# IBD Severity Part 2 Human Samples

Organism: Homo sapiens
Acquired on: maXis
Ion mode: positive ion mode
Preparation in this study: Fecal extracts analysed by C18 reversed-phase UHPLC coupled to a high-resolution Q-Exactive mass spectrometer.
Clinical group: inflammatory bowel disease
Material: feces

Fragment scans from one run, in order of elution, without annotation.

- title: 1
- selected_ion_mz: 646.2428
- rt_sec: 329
206.1132 (44), 307.9759 (44), 321.2574 (42), 530.2613 (111), 548.2707 (497),
549.2741 (171), 566.2771 (219), 567.2964 (60), 584.2917 (359), 585.2903 (76),
586.2905 (51), 602.3004 (375), 603.3092 (85), 604.3069 (45), 628.2245 (172),
629.2280 (183), 643.9990 (70), 646.2377 (1000)
$$$$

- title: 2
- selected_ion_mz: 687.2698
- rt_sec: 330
99.9853 (49), 357.2858 (48), 492.3089 (60), 548.2728 (49), 566.2766 (49),
581.2099 (62), 584.2888 (94), 591.4993 (42), 622.0204 (50), 628.2262 (53),
646.2368 (1000), 647.2424 (406), 648.2388 (154), 664.1839 (42), 664.2462 (407),
665.2498 (180), 666.2529 (47), 684.2891 (38)
$$$$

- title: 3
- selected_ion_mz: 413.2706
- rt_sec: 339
276.4631 (49), 413.2681 (1000)
$$$$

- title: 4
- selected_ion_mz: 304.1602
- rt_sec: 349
70.0663 (48), 95.0901 (42), 102.0921 (67), 106.0891 (58), 119.0851 (78),
123.0866 (35), 147.1197 (49), 171.0138 (34), 173.1339 (52), 199.1114 (40),
210.0076 (42), 228.0233 (38), 268.1099 (45), 284.2921 (149), 288.0454 (51),
302.3055 (1000)
$$$$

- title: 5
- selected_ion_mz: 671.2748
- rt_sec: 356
293.1701 (53), 345.2240 (49), 442.8051 (48), 487.0239 (56), 550.2849 (70),
568.3091 (74), 630.2381 (188), 631.2487 (67), 632.2389 (52), 648.2545 (1000),
649.2614 (236), 650.2552 (187), 666.2584 (90), 667.2700 (76)
$$$$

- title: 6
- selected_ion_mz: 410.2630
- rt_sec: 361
69.0448 (99), 83.0479 (123), 137.0982 (133), 145.1013 (106), 147.1179 (107),
175.1531 (97), 217.1586 (133), 229.1625 (226), 303.2348 (106), 325.1773 (103),
337.2546 (574), 355.2640 (1000), 356.2657 (451), 357.2803 (420), 373.2760 (228),
374.2858 (154), 401.7708 (148), 402.2524 (135)
$$$$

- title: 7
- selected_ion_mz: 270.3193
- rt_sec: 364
77.0070 (36), 83.0856 (23), 84.9601 (20), 100.1130 (24), 102.1278 (51),
114.9537 (17), 132.9323 (21), 184.2059 (41), 186.2222 (508), 187.2261 (63),
270.3166 (1000)
$$$$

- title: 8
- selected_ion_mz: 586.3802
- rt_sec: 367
99.0802 (65), 136.0389 (70), 145.1024 (195), 159.1163 (93), 173.1330 (95),
201.1628 (69), 213.1645 (163), 227.1805 (197), 241.1967 (128), 253.1988 (115),
255.2122 (78), 278.1369 (367), 379.3028 (327), 380.3038 (95), 532.3440 (1000),
533.3468 (412), 550.3528 (79), 551.3623 (68)
$$$$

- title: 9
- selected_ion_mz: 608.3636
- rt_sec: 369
163.1508 (39), 181.0451 (30), 206.1222 (41), 309.1380 (42), 321.2432 (36),
337.0689 (42), 492.3090 (48), 522.3096 (35), 548.2635 (199), 549.2846 (45),
566.2805 (342), 567.2845 (157), 584.2908 (1000), 584.5855 (34), 585.2932 (231),
588.2838 (41), 602.2996 (364), 603.3085 (158)
$$$$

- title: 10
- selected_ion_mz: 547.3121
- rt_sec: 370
321.2586 (47), 339.2682 (193), 492.3124 (1000), 493.3128 (355), 510.3170 (119),
511.3201 (48), 520.2897 (276), 520.7939 (236), 521.2977 (94), 529.2963 (204),
529.7936 (176), 530.3004 (54), 532.3058 (454), 533.3118 (104), 538.2993 (151),
538.8031 (130), 539.2967 (43), 547.3127 (112)
$$$$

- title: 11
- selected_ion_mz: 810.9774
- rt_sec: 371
437.1823 (71), 492.3108 (1000), 493.3172 (253), 494.3224 (75), 510.3229 (450),
511.3306 (267), 528.3312 (488), 529.3410 (190), 547.3093 (107), 547.8056 (56),
550.3165 (115), 567.2709 (54), 584.2891 (88), 598.2666 (66), 668.8135 (60),
791.0143 (58)
$$$$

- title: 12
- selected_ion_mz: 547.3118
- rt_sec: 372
161.1345 (61), 339.2679 (174), 340.2745 (56), 492.3080 (1000), 493.3130 (346),
510.3228 (106), 511.7827 (53), 520.2896 (125), 520.7899 (186), 529.2908 (165),
530.2902 (73), 532.3024 (458), 533.3053 (93), 538.2992 (125), 538.8012 (139),
539.3025 (71), 545.3503 (87), 547.3126 (76)
$$$$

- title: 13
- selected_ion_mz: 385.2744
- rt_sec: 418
81.0670 (39), 132.9625 (46), 149.0452 (104), 167.0571 (78), 168.9832 (49),
204.2130 (41), 207.0345 (127), 209.0176 (71), 210.1110 (39), 213.0538 (38),
223.0629 (261), 225.0444 (1000), 267.0006 (63), 275.9247 (43), 281.0479 (49),
283.0306 (43), 299.0615 (231), 383.3365 (47)
$$$$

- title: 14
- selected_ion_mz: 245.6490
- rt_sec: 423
95.0079 (121), 97.1010 (137), 100.9727 (185), 116.9676 (324), 124.0868 (398),
134.9802 (176), 136.9947 (130), 148.0844 (122), 165.1117 (118), 170.9987 (121),
176.1228 (152), 185.1274 (149), 198.1161 (131), 203.1396 (220), 207.1320 (148),
212.1449 (567), 221.1501 (1000), 225.1296 (128)
$$$$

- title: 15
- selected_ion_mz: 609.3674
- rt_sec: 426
90.9761 (77), 116.0220 (57), 289.1638 (50), 305.1167 (56), 305.2490 (59),
375.1636 (55), 411.7627 (54), 460.2824 (57), 523.2775 (50), 551.3519 (62),
552.3719 (81), 609.3609 (1000)
$$$$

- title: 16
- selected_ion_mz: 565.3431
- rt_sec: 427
100.9496 (56), 250.0733 (60), 269.1215 (54), 279.0967 (105), 302.0718 (56),
324.0501 (56), 337.2213 (54), 355.2314 (54), 387.2132 (65), 507.3527 (86),
547.1647 (61), 565.3376 (1000)
$$$$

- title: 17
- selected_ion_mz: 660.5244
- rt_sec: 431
123.0468 (55), 125.0199 (117), 139.0360 (95), 249.1841 (87), 250.1919 (64),
325.1394 (54), 329.2014 (57), 335.2181 (171), 337.2329 (218), 339.1691 (59),
339.2369 (56), 345.2415 (117), 346.1268 (66), 346.2723 (1000), 347.2726 (300),
348.2763 (59), 362.2353 (66), 375.2471 (64)
$$$$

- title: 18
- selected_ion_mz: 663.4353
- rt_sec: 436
84.9611 (28), 95.0852 (28), 153.0023 (35), 171.0142 (42), 309.0968 (37),
319.2256 (45), 327.2785 (32), 335.2560 (28), 337.2356 (35), 367.2528 (59),
391.3025 (60), 417.7256 (30), 458.9952 (41), 601.3775 (34), 663.4273 (1000)
$$$$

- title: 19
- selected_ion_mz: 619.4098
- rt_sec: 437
289.9473 (73), 329.9565 (41), 331.9518 (48), 351.9618 (58), 371.9684 (41),
391.9781 (40), 393.9738 (137), 413.9796 (65), 415.9729 (109), 455.9852 (152),
457.9808 (70), 475.9962 (210), 477.9903 (308), 540.0063 (1000), 541.0132 (102),
558.0136 (214), 559.0206 (55), 619.4031 (551)
$$$$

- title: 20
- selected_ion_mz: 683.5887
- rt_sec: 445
213.1473 (63), 341.7739 (89), 350.2699 (171), 353.2834 (584), 354.2909 (184),
359.2813 (713), 359.7820 (483), 359.9763 (103), 360.2806 (72), 360.7843 (63),
366.2765 (157), 367.2743 (69), 368.2858 (1000), 368.7877 (589), 369.2841 (221),
387.2578 (79), 419.1494 (63), 481.2959 (73)
$$$$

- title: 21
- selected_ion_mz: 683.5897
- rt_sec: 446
194.1380 (67), 209.0777 (96), 242.1449 (67), 350.2745 (161), 353.2855 (585),
354.2828 (102), 355.2835 (77), 357.2642 (80), 359.2817 (662), 359.7829 (289),
360.2854 (93), 368.2869 (1000), 368.7877 (469), 369.2834 (175), 377.2974 (68),
378.2883 (122), 391.3043 (142), 515.9252 (90)
$$$$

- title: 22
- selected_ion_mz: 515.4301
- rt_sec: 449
203.1362 (56), 221.0390 (42), 221.1481 (60), 242.1475 (86), 258.1603 (40),
340.2431 (44), 349.8383 (48), 350.2773 (324), 359.2823 (686), 359.7829 (375),
360.2858 (54), 368.2855 (1000), 368.7866 (433), 369.2852 (61), 369.7921 (80),
377.2904 (99), 405.2699 (80), 513.2468 (42)
$$$$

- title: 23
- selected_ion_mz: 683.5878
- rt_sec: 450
171.0135 (64), 251.1517 (78), 350.2802 (241), 350.7768 (109), 353.2845 (497),
354.2866 (90), 359.2821 (768), 359.7861 (176), 360.2770 (111), 367.2626 (150),
368.2862 (1000), 368.7844 (410), 369.2888 (175), 369.7897 (123), 380.2922 (68),
391.2986 (68), 515.4234 (115), 643.5839 (90)
$$$$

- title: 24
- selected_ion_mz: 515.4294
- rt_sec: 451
203.1384 (63), 219.0656 (56), 242.1464 (80), 253.1173 (49), 277.7158 (53),
341.3018 (49), 350.2771 (106), 350.7837 (82), 359.2817 (679), 359.7831 (597),
360.2947 (59), 360.7849 (89), 368.2864 (1000), 368.7872 (655), 369.2838 (175),
376.2972 (49), 377.2870 (49), 513.2303 (59)
$$$$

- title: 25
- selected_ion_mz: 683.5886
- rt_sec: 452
137.0079 (76), 221.1532 (90), 331.3009 (87), 341.7830 (73), 350.2819 (242),
351.2790 (74), 353.2835 (745), 354.2842 (140), 359.2808 (575), 359.7834 (337),
361.2971 (71), 367.2681 (99), 368.2873 (1000), 368.7881 (491), 369.2869 (214),
370.2821 (66), 379.7946 (75), 644.5765 (65)
$$$$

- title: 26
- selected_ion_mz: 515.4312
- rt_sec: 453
212.1473 (57), 221.1512 (128), 242.1529 (63), 293.1740 (54), 341.2747 (51),
350.2757 (203), 350.7812 (63), 359.2810 (513), 359.7806 (344), 360.2838 (103),
361.2812 (52), 368.2869 (1000), 368.7888 (497), 369.2883 (157), 369.7829 (103),
377.3021 (67), 380.2937 (52), 513.3617 (86)
$$$$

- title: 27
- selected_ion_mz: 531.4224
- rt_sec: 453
139.0731 (355), 194.0369 (285), 199.0231 (285), 221.1457 (355), 241.1497 (380),
250.1471 (480), 359.2784 (310), 359.9725 (340), 368.2873 (1000), 387.2586 (410),
405.2767 (485), 427.2273 (340), 463.2575 (455), 481.2818 (320), 528.3433 (385),
529.3261 (490), 529.3619 (675)
$$$$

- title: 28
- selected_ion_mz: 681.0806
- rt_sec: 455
350.2780 (68), 350.7793 (56), 353.2864 (1000), 354.2885 (115), 359.2804 (252),
359.7818 (221), 360.2862 (106), 361.2806 (47), 367.2538 (72), 368.2883 (378),
368.7889 (187), 369.2908 (142), 515.4224 (407), 515.9252 (283), 516.4155 (105),
677.4459 (296), 678.4530 (135), 679.4458 (97)
$$$$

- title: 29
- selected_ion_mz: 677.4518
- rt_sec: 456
221.1501 (104), 230.1194 (35), 242.1435 (36), 321.6728 (43), 350.2719 (96),
353.7436 (41), 355.7884 (38), 359.2851 (405), 359.7814 (239), 360.2796 (45),
368.2867 (863), 368.7920 (291), 369.2842 (38), 369.7892 (46), 378.2719 (35),
677.4452 (1000)
$$$$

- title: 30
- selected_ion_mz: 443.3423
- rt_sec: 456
262.1387 (518), 320.2179 (481), 378.2561 (1000), 378.4418 (459)
$$$$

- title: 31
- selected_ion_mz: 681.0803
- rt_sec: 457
350.2741 (115), 353.2857 (1000), 354.2839 (177), 359.2800 (554), 359.7818 (247),
360.2832 (78), 367.2574 (52), 368.2865 (592), 368.7909 (302), 369.2911 (192),
370.2847 (48), 515.4224 (230), 515.9239 (377), 516.4276 (165), 643.5842 (47),
677.4476 (223), 678.4501 (198), 679.4551 (74)
$$$$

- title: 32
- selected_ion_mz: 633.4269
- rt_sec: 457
135.1200 (46), 239.0914 (56), 305.2484 (107), 306.2497 (56), 320.2618 (39),
337.2342 (65), 348.2819 (57), 407.3072 (60), 575.4119 (98), 631.4562 (67),
633.4197 (1000)
$$$$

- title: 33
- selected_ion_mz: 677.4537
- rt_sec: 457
212.1467 (73), 242.1444 (92), 337.2401 (80), 347.7766 (100), 348.2874 (242),
349.2873 (109), 350.2820 (110), 350.7838 (101), 351.2916 (78), 359.2812 (670),
359.7843 (403), 360.2845 (217), 368.2857 (857), 368.7864 (647), 369.2877 (136),
377.2939 (96), 377.7929 (74), 677.4457 (1000)
$$$$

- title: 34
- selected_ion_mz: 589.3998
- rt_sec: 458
149.1346 (798), 305.2470 (692), 369.7568 (808), 378.2535 (914), 379.2522 (903),
396.7693 (769), 422.3246 (673), 531.3757 (1000), 532.3802 (586)
$$$$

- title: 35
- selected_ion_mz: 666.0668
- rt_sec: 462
121.0162 (64), 125.0219 (59), 137.0091 (66), 333.2454 (117), 335.7679 (63),
337.2429 (207), 345.2662 (84), 367.2611 (192), 368.2855 (234), 368.7883 (74),
387.2646 (62), 391.3046 (260), 392.3099 (81), 643.5918 (1000), 644.5919 (358),
645.5786 (85), 663.4214 (82), 664.4717 (66)
$$$$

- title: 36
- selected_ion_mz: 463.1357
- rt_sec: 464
73.0478 (70), 91.0576 (50), 149.0453 (97), 167.0558 (68), 207.0343 (135),
223.0639 (533), 224.0677 (55), 225.0431 (759), 226.0440 (208), 227.0418 (112),
281.0516 (312), 282.0491 (66), 283.0335 (106), 285.0116 (151), 299.0634 (1000),
300.0645 (281), 301.0589 (151), 355.0692 (79)
$$$$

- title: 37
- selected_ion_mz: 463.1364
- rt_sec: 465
73.0465 (49), 149.0451 (63), 167.0567 (97), 207.0335 (166), 223.0646 (413),
224.0632 (81), 225.0443 (1000), 226.0429 (178), 227.0392 (112), 267.0007 (90),
281.0502 (291), 282.0538 (71), 283.0320 (125), 285.0098 (166), 299.0634 (959),
300.0657 (286), 301.0602 (218), 355.0704 (77)
$$$$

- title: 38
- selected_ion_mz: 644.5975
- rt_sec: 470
121.0144 (391), 137.0081 (315), 138.0072 (66), 139.0072 (60), 153.0049 (178),
154.0048 (53), 155.0198 (206), 156.9980 (119), 171.0151 (666), 172.0119 (100),
189.0244 (70), 373.2957 (70), 391.3069 (1000), 392.3073 (279), 393.3050 (95),
407.2985 (141), 625.5814 (61), 644.5922 (265)
$$$$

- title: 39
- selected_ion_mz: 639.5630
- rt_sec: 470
121.0125 (121), 137.0078 (382), 137.0567 (116), 153.0063 (408), 155.0181 (238),
171.0144 (1000), 172.0155 (90), 189.0266 (73), 279.1239 (83), 295.1134 (77),
307.2637 (82), 368.2847 (81), 389.2874 (98), 391.3075 (719), 407.3041 (280),
407.8523 (69), 611.5353 (79), 639.5580 (374)
$$$$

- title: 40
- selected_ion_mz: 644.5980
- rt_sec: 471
121.0123 (202), 137.0084 (502), 138.0078 (80), 139.0056 (78), 153.0045 (437),
155.0191 (363), 171.0138 (1000), 172.0174 (68), 173.0104 (89), 373.2950 (88),
385.1977 (60), 389.2890 (77), 390.2989 (57), 391.3053 (825), 392.3090 (352),
393.3059 (94), 407.2963 (49), 644.5898 (252)
$$$$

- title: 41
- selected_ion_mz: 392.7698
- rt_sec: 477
176.1210 (84), 185.1290 (154), 212.1450 (263), 221.1492 (531), 233.1423 (343),
242.1459 (492), 251.1493 (252), 341.7783 (78), 350.2746 (465), 350.7791 (108),
351.2738 (84), 359.2793 (503), 359.7809 (291), 360.2798 (152), 368.2867 (1000),
368.7905 (435), 369.2874 (252), 369.7832 (104)
$$$$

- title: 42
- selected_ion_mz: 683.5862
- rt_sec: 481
212.1421 (67), 221.1528 (100), 242.1477 (86), 350.2804 (140), 350.7719 (74),
353.2847 (833), 354.2896 (182), 355.2854 (71), 359.2802 (539), 359.7827 (358),
360.2822 (102), 360.7855 (117), 368.2854 (1000), 368.7887 (423), 369.2892 (278),
370.2856 (80), 515.4251 (65), 643.5818 (83)
$$$$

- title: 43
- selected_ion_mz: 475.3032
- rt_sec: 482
165.0915 (179), 171.0154 (80), 208.1184 (50), 251.0472 (1000), 252.0480 (110),
307.1107 (427), 308.1059 (54), 312.0333 (43), 325.1233 (50), 337.2129 (44),
363.1708 (257), 364.1816 (86), 370.8890 (45), 473.2978 (83)
$$$$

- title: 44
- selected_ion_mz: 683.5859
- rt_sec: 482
171.0127 (92), 212.1467 (72), 221.1475 (77), 350.2735 (162), 350.7766 (65),
353.2859 (712), 354.2888 (169), 359.2816 (532), 359.7829 (498), 360.2816 (145),
360.7801 (70), 368.2879 (1000), 368.7860 (540), 369.2882 (317), 369.7910 (47),
391.3079 (143), 515.4260 (71), 643.5881 (122)
$$$$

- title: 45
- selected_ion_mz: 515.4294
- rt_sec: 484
221.1543 (112), 341.2719 (43), 342.2899 (59), 350.2786 (151), 350.7786 (73),
351.1895 (50), 359.2812 (592), 359.7841 (501), 360.2821 (172), 368.2864 (1000),
368.7869 (649), 369.2849 (358), 369.7884 (45), 475.2933 (49), 512.3610 (68),
513.2641 (62), 513.3606 (165), 513.5108 (56)
$$$$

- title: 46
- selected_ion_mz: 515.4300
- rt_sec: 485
221.1512 (143), 242.1455 (178), 350.2824 (193), 350.7751 (84), 359.2816 (1000),
359.7849 (343), 360.2791 (105), 363.1669 (79), 368.2466 (96), 368.2875 (986),
368.7868 (830), 369.2906 (385), 369.7816 (73), 377.2913 (171), 419.2388 (68),
512.3389 (98), 513.2237 (83), 513.3665 (130)
$$$$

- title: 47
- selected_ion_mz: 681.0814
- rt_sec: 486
350.2791 (78), 350.7778 (45), 353.2849 (1000), 354.2901 (200), 359.2841 (297),
359.7826 (236), 360.2819 (65), 368.2874 (497), 368.7882 (304), 369.2871 (110),
369.7900 (94), 370.2909 (32), 515.4218 (234), 515.9258 (193), 516.4243 (152),
643.5887 (84), 679.5444 (36)
$$$$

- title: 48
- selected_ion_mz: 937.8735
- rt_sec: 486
229.0055 (54), 417.2620 (57), 459.1611 (56), 483.3857 (63), 937.8613 (1000)
$$$$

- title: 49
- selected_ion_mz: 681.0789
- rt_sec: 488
350.2749 (50), 350.7759 (37), 353.2854 (1000), 354.2875 (108), 359.2808 (382),
359.7811 (160), 360.2859 (42), 368.2864 (405), 368.7857 (207), 369.2852 (146),
369.7863 (31), 370.2838 (31), 515.4229 (322), 515.9244 (163), 516.4291 (151),
516.9258 (38), 643.5913 (46)
$$$$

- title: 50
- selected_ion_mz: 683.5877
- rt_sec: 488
121.0138 (93), 350.2769 (243), 350.7792 (146), 353.2835 (979), 354.2844 (432),
355.2857 (65), 359.2824 (786), 359.7822 (336), 360.2812 (170), 368.2872 (1000),
368.7901 (506), 369.2862 (258), 369.7910 (76), 370.2884 (65), 379.7932 (93),
391.3092 (93), 392.3061 (76), 643.5919 (96)
$$$$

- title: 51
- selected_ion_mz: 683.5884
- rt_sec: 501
171.0119 (53), 203.1429 (49), 350.2751 (90), 351.2903 (51), 353.2851 (1000),
354.2877 (254), 355.2858 (46), 359.2819 (388), 359.7827 (213), 360.7776 (61),
368.2870 (533), 368.7906 (238), 369.2896 (146), 377.2960 (42), 391.3057 (86),
392.3080 (38), 515.9272 (46), 643.5852 (104)
$$$$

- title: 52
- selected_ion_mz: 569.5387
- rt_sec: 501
61.0103 (657), 71.0846 (381), 85.0465 (310), 99.0624 (468), 107.0510 (306),
117.0737 (291), 131.0933 (408), 193.0817 (445), 239.2373 (344), 261.1164 (242),
313.2903 (245), 317.2477 (1000), 325.1674 (408), 551.5158 (370), 567.3865 (294)
$$$$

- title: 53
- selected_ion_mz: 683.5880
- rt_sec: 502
171.0133 (55), 350.2744 (81), 350.7776 (90), 353.2849 (1000), 354.2861 (228),
355.2852 (89), 359.2805 (208), 359.7833 (134), 360.2812 (54), 368.2867 (364),
368.7885 (329), 369.2918 (70), 370.2828 (36), 391.3072 (81), 643.5814 (45)
$$$$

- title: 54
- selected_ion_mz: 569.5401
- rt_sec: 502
95.0164 (262), 95.0855 (253), 99.0619 (246), 117.0401 (343), 117.0726 (621),
127.0921 (288), 131.0898 (233), 203.1048 (278), 238.1140 (301), 284.2968 (236),
301.2104 (230), 313.2903 (317), 317.2550 (1000), 331.3029 (421), 489.3232 (246),
551.5082 (372), 552.5187 (288), 567.4608 (272)
$$$$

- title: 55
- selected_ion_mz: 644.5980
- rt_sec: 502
121.0133 (432), 122.0115 (64), 137.0098 (482), 138.0070 (55), 139.0090 (44),
139.0245 (62), 153.0047 (355), 154.0006 (44), 155.0180 (300), 171.0147 (719),
172.0149 (107), 368.2892 (62), 373.2933 (89), 391.3045 (1000), 392.3101 (217),
393.3076 (75), 407.3034 (104), 644.5923 (185)
$$$$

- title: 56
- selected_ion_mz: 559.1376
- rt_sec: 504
73.0471 (20), 211.0926 (9), 223.0635 (9), 224.0662 (13), 225.0500 (9),
226.0493 (10), 226.9506 (11), 237.1126 (8), 253.0864 (8), 287.0058 (11),
301.0612 (21), 355.0658 (8), 356.0771 (11), 357.0664 (29), 359.0645 (8),
373.1002 (10), 556.5350 (8), 559.1318 (1000)
$$$$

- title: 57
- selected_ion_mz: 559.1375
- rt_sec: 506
73.0468 (14), 223.0650 (8), 224.0649 (17), 225.0578 (15), 227.0418 (20),
268.9898 (9), 283.0453 (9), 285.0116 (11), 286.0132 (7), 287.0066 (13),
299.0630 (9), 300.0653 (13), 301.0585 (19), 302.0674 (9), 355.0696 (13),
356.0736 (8), 357.0689 (33), 559.1324 (1000)
$$$$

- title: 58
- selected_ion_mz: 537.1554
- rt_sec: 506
73.0471 (217), 91.0575 (119), 223.0648 (453), 224.0633 (103), 225.0428 (457),
226.0424 (132), 266.9981 (149), 281.0517 (157), 285.0107 (749), 286.0127 (226),
299.0632 (599), 300.0663 (146), 303.0204 (155), 355.0686 (1000), 356.0702 (335),
357.0683 (192), 371.1038 (141), 535.2750 (225)
$$$$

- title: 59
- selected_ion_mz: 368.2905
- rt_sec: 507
73.0478 (114), 91.0573 (55), 123.0426 (90), 221.1491 (98), 225.0414 (65),
232.1319 (83), 233.1432 (82), 242.1445 (75), 266.9998 (514), 268.9746 (170),
281.0491 (101), 285.0102 (1000), 299.0636 (192), 300.0634 (61), 303.0266 (188),
304.0240 (102), 355.0752 (162), 368.2908 (160)
$$$$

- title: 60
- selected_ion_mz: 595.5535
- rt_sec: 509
99.0842 (46), 113.0804 (50), 171.0128 (53), 171.0819 (48), 171.8696 (58),
193.0874 (54), 205.0786 (61), 223.0907 (62), 277.1372 (60), 295.1232 (68),
323.1449 (45), 343.2618 (60), 567.5427 (56), 577.5356 (225), 578.5399 (44),
579.5410 (51), 595.5502 (1000)
$$$$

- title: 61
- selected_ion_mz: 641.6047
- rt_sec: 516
121.0133 (374), 137.0084 (337), 153.0025 (372), 155.0204 (295), 171.0144 (761),
172.0141 (125), 279.1183 (55), 290.1795 (57), 297.1285 (68), 332.2937 (1000),
333.2934 (268), 373.2928 (132), 391.3063 (943), 392.3029 (206), 407.2974 (71),
626.5795 (59), 639.3350 (57), 639.3699 (66)
$$$$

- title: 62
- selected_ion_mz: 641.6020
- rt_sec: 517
121.0147 (361), 137.0078 (393), 138.0088 (40), 153.0038 (412), 154.0051 (70),
155.0206 (219), 171.0147 (836), 172.0125 (96), 173.0063 (71), 291.1742 (44),
332.2921 (503), 333.2989 (200), 373.2961 (92), 374.2845 (50), 391.3055 (1000),
392.3069 (405), 393.3062 (92), 407.3030 (75)
$$$$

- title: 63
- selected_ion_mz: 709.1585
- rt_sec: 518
235.1090 (62), 252.9895 (61), 255.1147 (52), 313.2950 (54), 331.3017 (331),
377.2675 (63), 381.3112 (137), 382.3070 (70), 448.3409 (50), 455.2997 (71),
524.4081 (66), 524.9069 (134), 526.9106 (54), 705.5123 (66), 707.1710 (88),
707.3929 (64), 709.1479 (1000)
$$$$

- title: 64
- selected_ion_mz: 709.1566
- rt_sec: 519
153.0037 (196), 211.0935 (187), 251.1298 (171), 266.9992 (242), 313.2958 (185),
331.2999 (1000), 332.3046 (236), 367.2731 (201), 378.2758 (179), 381.3061 (407),
455.2958 (212), 523.4142 (185), 524.4230 (174), 524.9142 (261), 525.4208 (304),
526.9069 (223), 551.2332 (171), 707.1662 (304)
$$$$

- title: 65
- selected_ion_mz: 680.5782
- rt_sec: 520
353.2855 (1000), 354.2896 (157), 359.2817 (45), 359.7847 (41), 368.2873 (101),
368.7909 (52), 515.4230 (38), 515.9290 (34)
$$$$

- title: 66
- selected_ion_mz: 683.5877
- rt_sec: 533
171.0135 (35), 350.2722 (33), 353.2856 (1000), 354.2899 (235), 355.2872 (48),
359.2883 (37), 368.2866 (117), 368.7877 (76), 391.3060 (43), 643.5860 (71)
$$$$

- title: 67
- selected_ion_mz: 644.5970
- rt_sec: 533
121.0139 (397), 137.0079 (363), 153.0036 (321), 155.0235 (87), 157.0163 (75),
171.0143 (641), 172.0150 (122), 173.0118 (81), 374.3060 (68), 389.2889 (48),
391.3056 (1000), 392.3080 (310), 393.2942 (62), 407.3013 (110), 409.2280 (48),
641.3588 (52), 641.4741 (51), 644.5942 (242)
$$$$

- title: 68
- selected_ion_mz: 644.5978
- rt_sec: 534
121.0136 (390), 137.0073 (437), 153.0040 (473), 154.0033 (61), 155.0191 (379),
171.0139 (935), 172.0201 (116), 233.1527 (61), 248.1642 (57), 299.1388 (68),
325.1591 (103), 373.2948 (75), 391.3060 (1000), 392.3078 (223), 393.3069 (81),
641.4511 (90), 642.5056 (66), 644.5909 (437)
$$$$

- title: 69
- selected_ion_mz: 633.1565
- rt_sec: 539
223.0640 (14), 225.0584 (15), 227.0423 (6), 282.0513 (5), 283.0514 (6),
285.0150 (8), 286.0092 (7), 299.0651 (14), 300.0670 (8), 301.0620 (10),
355.0718 (12), 356.0686 (16), 357.0676 (36), 358.0727 (6), 359.0319 (7),
361.0282 (10), 373.1035 (6), 633.1501 (1000)
$$$$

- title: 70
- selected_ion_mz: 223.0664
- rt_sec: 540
73.0470 (250), 116.9678 (184), 133.0133 (130), 133.0334 (112), 151.0237 (346),
169.0352 (346), 175.9765 (93), 180.9470 (91), 188.9886 (126), 191.0002 (862),
192.0026 (109), 193.0000 (94), 194.9940 (138), 207.0342 (436), 209.0115 (1000),
210.0157 (334), 210.9924 (154), 214.9858 (154)
$$$$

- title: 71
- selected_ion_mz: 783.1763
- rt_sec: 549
237.1078 (49), 291.0123 (45), 781.1835 (85), 781.4002 (48), 783.1666 (1000)
$$$$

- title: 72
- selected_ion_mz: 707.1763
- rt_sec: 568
223.0634 (21), 224.0631 (10), 225.0606 (9), 286.0120 (9), 301.0675 (9),
355.0681 (30), 356.0703 (31), 357.0676 (32), 358.0614 (10), 359.0310 (20),
360.0291 (8), 361.0233 (8), 371.1016 (9), 372.1092 (10), 373.0994 (14),
430.0930 (9), 431.0866 (13), 707.1694 (1000)
$$$$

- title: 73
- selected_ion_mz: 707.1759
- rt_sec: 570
73.0469 (16), 223.0635 (23), 224.0643 (14), 225.0456 (9), 285.0099 (13),
287.0064 (9), 299.0629 (25), 300.0643 (13), 301.0615 (13), 355.0700 (29),
356.0716 (30), 357.0688 (36), 358.0691 (11), 359.0282 (15), 360.0288 (15),
361.0269 (17), 431.0912 (10), 707.1689 (1000)
$$$$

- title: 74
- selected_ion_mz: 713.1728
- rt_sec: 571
709.1699 (277), 710.1680 (1000), 711.1650 (591), 713.1663 (118)
$$$$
